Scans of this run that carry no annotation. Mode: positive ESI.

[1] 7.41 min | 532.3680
big peaks (above 30% of base peak): 532.3657
mid-size peaks (5-30%): 81.0684; 110.1002; 135.1176; 137.0567; 137.1299; 140.0692; 155.0814; 159.0901; 179.0749; 201.1272; 244.9686; 255.1918; 260.1208; 265.1520; 293.2068; 308.9361; 322.2188; 330.8885; 361.2395; 361.2902; 368.7514; 369.2159; 389.3002; 395.7236; 405.1701; 431.2730; 453.3280; 461.7104; 495.3291; 500.3805; 501.2193; 501.3020; 512.3837; 530.3066; 530.3655

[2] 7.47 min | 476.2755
big peaks (above 30% of base peak): 313.2790; 433.2326; 434.2383; 473.2938; 476.2804
mid-size peaks (5-30%): 85.0940; 95.0807; 97.1016; 99.0774; 149.0816; 155.0779; 169.1149; 193.0725; 210.9676; 218.9361; 223.1753; 227.0560; 243.1048; 245.1488; 262.0031; 279.2135; 348.1488; 363.1718; 389.1182; 409.2343; 415.2202; 429.2885; 432.2667; 440.2913; 444.3302; 448.8330; 449.1935; 455.3267; 457.2567; 473.2014; 474.3902

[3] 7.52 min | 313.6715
big peaks (above 30% of base peak): 313.6739
mid-size peaks (5-30%): 81.0690; 91.0527; 97.0650; 111.0847; 124.9966; 125.0915; 149.1299; 167.0427; 169.0480; 176.0353; 182.0332; 184.0723; 184.1180; 184.1406; 198.9716; 204.9348; 228.9815; 240.1002; 270.1340; 273.1693; 275.8836; 277.1557; 280.0890; 281.2413; 286.1666; 295.1456; 296.9843; 298.3197

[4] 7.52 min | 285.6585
big peaks (above 30% of base peak): 104.1002; 105.1019; 134.1049; 152.0317; 158.0455; 159.1176; 162.9495; 167.0658; 184.0775; 185.0798; 192.9599; 206.0861; 210.9647; 210.9843; 228.9805; 229.1777; 234.8926; 234.9874; 239.1033; 247.1171; 257.1049; 257.1313; 258.0399; 268.1046; 268.1575; 268.3070; 273.1468; 277.1615; 284.1572
mid-size peaks (5-30%): 83.0815; 118.9211; 209.0266

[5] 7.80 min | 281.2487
big peaks (above 30% of base peak): 81.0671; 83.0831; 86.0955; 104.1066; 111.1106; 112.9916; 118.9176; 123.1252; 124.9997; 135.1135; 136.0423; 136.9273; 150.1359; 154.9440; 165.0987; 169.1192; 189.1687; 190.9633; 192.9412; 201.0400; 211.1622; 222.0633; 228.9774; 246.9893; 247.7978; 257.1445; 262.1132; 264.2449; 270.1633; 271.1252; 271.1530; 272.1595

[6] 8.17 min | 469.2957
big peaks (above 30% of base peak): 155.0110; 229.0469; 469.2916
mid-size peaks (5-30%): 75.0435; 81.0667; 98.9858; 173.0213; 230.0451; 297.2827; 300.1805; 360.2944; 395.2581; 397.7757; 412.3538; 421.2654; 428.2060; 449.2389; 467.2825
small peaks (below 5%): 123.1254; 124.0697; 181.1246; 227.1033; 253.1102; 292.3058; 301.2526; 318.2619; 336.2380; 360.1827; 378.2064; 395.1812; 397.2670; 405.1571; 415.3268; 440.2797; 445.2368; 466.3201

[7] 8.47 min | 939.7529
big peaks (above 30% of base peak): 339.2221; 357.2317; 639.4872; 640.4907
mid-size peaks (5-30%): 321.2119; 340.2259; 345.2379; 358.2347; 375.2427; 641.4926

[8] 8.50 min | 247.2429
big peaks (above 30% of base peak): 135.1167; 149.1356; 247.2462
mid-size peaks (5-30%): 80.0557; 81.0626; 97.0993; 107.0839; 109.1016; 121.1068; 122.0986; 123.1150; 124.1190; 173.0191; 177.1659; 184.1005; 192.1845; 221.0682

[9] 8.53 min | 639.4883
big peaks (above 30% of base peak): 339.2209; 357.2326; 639.4870
mid-size peaks (5-30%): 321.2128; 322.2139; 340.2254; 358.2335; 375.2408; 376.2448
small peaks (below 5%): 341.2292; 345.2468; 355.2214

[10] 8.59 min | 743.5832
big peaks (above 30% of base peak): 443.3124
mid-size peaks (5-30%): 321.2380; 323.2560; 443.3641; 444.3144; 461.3160
small peaks (below 5%): 375.2485; 445.3255; 639.5021; 741.4868

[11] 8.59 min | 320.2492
big peaks (above 30% of base peak): 96.0799; 118.0646; 122.1083; 125.0724; 131.9757; 135.1196; 149.1374; 165.0207; 181.1167; 191.1766; 195.1467; 199.1708; 227.0456; 249.1004; 252.1271; 257.2204; 259.1670; 261.1299; 265.2509; 267.1770; 272.1717; 273.1414; 275.1985; 281.1524; 283.2619; 284.2602; 288.2019; 302.2198; 303.2357; 304.2375; 315.1359; 318.3131; 320.2472

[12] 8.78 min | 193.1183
big peaks (above 30% of base peak): 121.0994; 135.0434; 148.9859; 150.0582; 187.1051; 193.1212
mid-size peaks (5-30%): 151.9432

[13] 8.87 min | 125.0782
big peaks (above 30% of base peak): 78.0325; 80.0465; 84.9582; 125.0814

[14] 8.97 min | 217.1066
big peaks (above 30% of base peak): 131.0016; 149.0123; 167.0200; 197.1150; 206.1256
mid-size peaks (5-30%): 74.9713; 81.0702; 95.0752; 95.0839; 112.9906; 132.0009; 137.1313; 167.9809; 168.0237; 177.1634; 179.1837; 193.1628; 195.0203; 197.0370; 197.0725; 203.1057; 215.1338; 215.2534

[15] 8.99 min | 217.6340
big peaks (above 30% of base peak): 149.0137; 197.1200; 206.1276
mid-size peaks (5-30%): 81.0715; 83.0493; 95.0828; 107.0798; 109.0994; 112.9903; 121.1042; 131.0039; 131.0238; 167.0260; 185.1043; 207.1334; 215.1289
small peaks (below 5%): 97.0664; 111.1183; 147.1166; 150.0161; 163.1485; 164.0836; 166.9848; 175.1460; 189.1664; 197.2232; 206.2244; 216.1223

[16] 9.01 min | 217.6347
big peaks (above 30% of base peak): 131.0022; 149.0132; 197.1195; 206.1239
mid-size peaks (5-30%): 81.0819; 86.9713; 93.0689; 95.0853; 100.9928; 109.1001; 121.1000; 123.1153; 132.9945; 134.9939; 135.1161; 137.0038; 166.9924; 167.0225; 174.1274; 175.1172; 175.1469; 177.0103; 195.0199; 196.9824; 204.1694; 205.1263; 207.1230

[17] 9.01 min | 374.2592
big peaks (above 30% of base peak): 337.2056; 374.2590
mid-size peaks (5-30%): 81.0683; 112.0264; 131.0022; 136.1202; 149.0109; 161.1385; 197.1204; 243.1503; 256.1742; 263.2395; 319.1942; 337.2697; 338.2102; 355.2230
small peaks (below 5%): 93.0683; 97.0523; 98.9768; 101.9914; 145.1061; 150.0133; 165.1604; 169.0612; 181.1572; 227.1433; 231.0153; 273.1453; 276.1434; 295.1935; 295.2253; 319.1572; 341.1831; 345.1983; 352.2680; 372.1661

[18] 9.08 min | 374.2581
big peaks (above 30% of base peak): 374.2596
mid-size peaks (5-30%): 197.1214; 206.1289; 209.1279; 263.2317; 264.2404; 319.1972; 337.2067; 354.2018; 356.2964; 372.2894
small peaks (below 5%): 83.0525; 119.0890; 145.0962; 148.9887; 149.0135; 149.1280; 149.8712; 187.1074; 187.1419; 205.0711; 217.0721; 225.0427; 245.1038; 253.1528; 289.2148; 297.2574; 314.1332; 320.7131; 321.2039; 337.2678; 338.2065; 355.2521; 356.2678; 372.1671; 372.2246

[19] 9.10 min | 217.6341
big peaks (above 30% of base peak): 131.0002; 149.0137; 197.1199; 206.1255
mid-size peaks (5-30%): 95.0860; 107.0814; 112.9885; 153.1239; 167.0235
small peaks (below 5%): 86.9733; 91.0514; 97.1022; 121.0734; 132.0080; 133.0278; 148.9821; 149.1369; 168.0327; 197.7758; 199.1375; 203.1801; 205.1001; 207.1405

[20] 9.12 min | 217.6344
big peaks (above 30% of base peak): 131.0017; 149.0121; 197.1205; 206.1250
mid-size peaks (5-30%): 83.0847; 95.0843; 97.0626; 101.9926; 109.1031; 112.9884; 123.1151; 133.0996; 147.1201; 150.0181; 167.0225; 188.1084; 198.1183; 209.8597; 216.1232
small peaks (below 5%): 81.0673; 82.0697; 86.9740; 98.9699; 100.9906; 107.0811; 111.1149; 119.0836; 134.0454; 163.1497; 177.0041; 177.1676; 185.0398; 203.1836; 214.8915; 215.0550

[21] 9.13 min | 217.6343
big peaks (above 30% of base peak): 149.0093; 167.0243; 197.1208; 206.1254
mid-size peaks (5-30%): 81.0697; 100.9904; 107.0886; 109.0998; 112.9914; 131.0027; 132.0075; 135.1187; 137.1324; 155.9303; 174.0892; 198.1188; 207.1321; 215.1309
small peaks (below 5%): 91.0527; 97.0630; 97.1000; 98.9763; 123.1179; 132.0993; 135.0796; 163.1485; 175.1461; 192.1223; 193.1615; 199.1264; 213.0763; 216.1258

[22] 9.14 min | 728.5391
big peaks (above 30% of base peak): 377.2670
mid-size peaks (5-30%): 374.2595; 374.7604; 378.2694; 551.3960; 551.8958
small peaks (below 5%): 337.2105; 552.3998

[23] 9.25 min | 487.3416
big peaks (above 30% of base peak): 485.3271; 487.3420
mid-size peaks (5-30%): 86.0940; 107.0467; 136.0488; 155.0178; 155.0622; 156.0033; 161.0627; 171.1436; 175.1143; 197.0851; 211.1137; 217.1517; 218.1333; 219.0045; 234.0887; 235.0896; 235.1691; 245.1192; 251.2037; 257.1905; 259.0290; 263.2365; 269.1094; 323.2859; 342.1404; 375.2479; 383.3085; 397.8035; 401.3482; 471.3553; 484.3037; 484.4182; 485.4359; 485.8118

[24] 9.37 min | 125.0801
big peaks (above 30% of base peak): 84.9603; 92.9467; 125.0783
mid-size peaks (5-30%): 115.9616

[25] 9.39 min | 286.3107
big peaks (above 30% of base peak): 286.3102
mid-size peaks (5-30%): 95.0862; 109.1003; 125.1347; 126.0321; 129.0868; 165.0228; 167.1823; 192.8731; 226.1334; 233.0971; 237.1501; 243.0787; 253.1025; 257.1548; 261.9544; 267.1385; 275.1766; 280.1486; 284.7348

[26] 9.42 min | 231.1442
big peaks (above 30% of base peak): 112.0253; 231.1420
mid-size peaks (5-30%): 81.0679; 95.0876; 102.0892; 111.1159; 121.0361; 144.0616; 149.0092; 174.8438; 174.9284; 175.0933; 179.0096; 189.0769; 190.0981; 198.1373; 210.1270; 211.1301; 221.0249; 223.0573

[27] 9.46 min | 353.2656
big peaks (above 30% of base peak): 353.2637
mid-size peaks (5-30%): 95.0840; 99.0791; 107.0635; 109.1007; 115.0761; 147.9807; 148.0895; 156.9810; 158.0044; 161.1329; 179.0011; 180.0751; 184.0637; 184.9838; 187.1485; 189.0051; 195.0686; 200.1522; 235.1417; 247.2435; 273.1865; 295.1480; 295.1905; 311.1487; 322.8307; 329.1659; 329.2128; 331.3098; 335.1945; 335.2914; 335.6835; 338.7657; 351.2178; 351.2933; 351.7535

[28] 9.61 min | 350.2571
big peaks (above 30% of base peak): 91.0462; 105.0692; 109.1009; 119.0865; 120.0858; 132.0894; 133.1020; 135.0775; 137.0964; 145.0999; 163.1524; 167.0940; 168.0950; 189.0091; 202.9773; 211.1118; 216.9188; 219.1330; 239.1198; 240.1200; 247.1758; 259.1314; 263.0972; 277.1133; 278.0499; 289.1585; 295.1946; 297.2061; 305.2482; 313.2059; 328.6600; 329.2511; 331.2167; 331.2696
mid-size peaks (5-30%): 147.1141; 165.1265

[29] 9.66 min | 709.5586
big peaks (above 30% of base peak): 353.2672; 379.2828
mid-size peaks (5-30%): 354.2708; 380.2863
small peaks (below 5%): 541.4094

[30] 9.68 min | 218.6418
big peaks (above 30% of base peak): 131.0034; 207.1356; 217.1023
mid-size peaks (5-30%): 93.0686; 95.0851; 98.9735; 112.9863; 118.9990; 121.0953; 135.1172; 138.1358; 148.9850; 149.0112; 153.1233; 157.0182; 166.9972; 167.0214; 176.1194; 177.0396; 178.0864; 197.8283; 199.1192; 199.9649; 208.1314; 211.0820; 216.1382
small peaks (below 5%): 120.0471

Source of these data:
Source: Mus musculus
MS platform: maXis
Study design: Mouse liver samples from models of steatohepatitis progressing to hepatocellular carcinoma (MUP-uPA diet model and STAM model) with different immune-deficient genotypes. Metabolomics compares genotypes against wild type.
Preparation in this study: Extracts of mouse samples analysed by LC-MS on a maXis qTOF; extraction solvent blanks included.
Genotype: Cd8a knockout
Model: MUP-uPA
Data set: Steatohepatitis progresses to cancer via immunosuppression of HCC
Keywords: HCC, NAFLD, NASH
Repository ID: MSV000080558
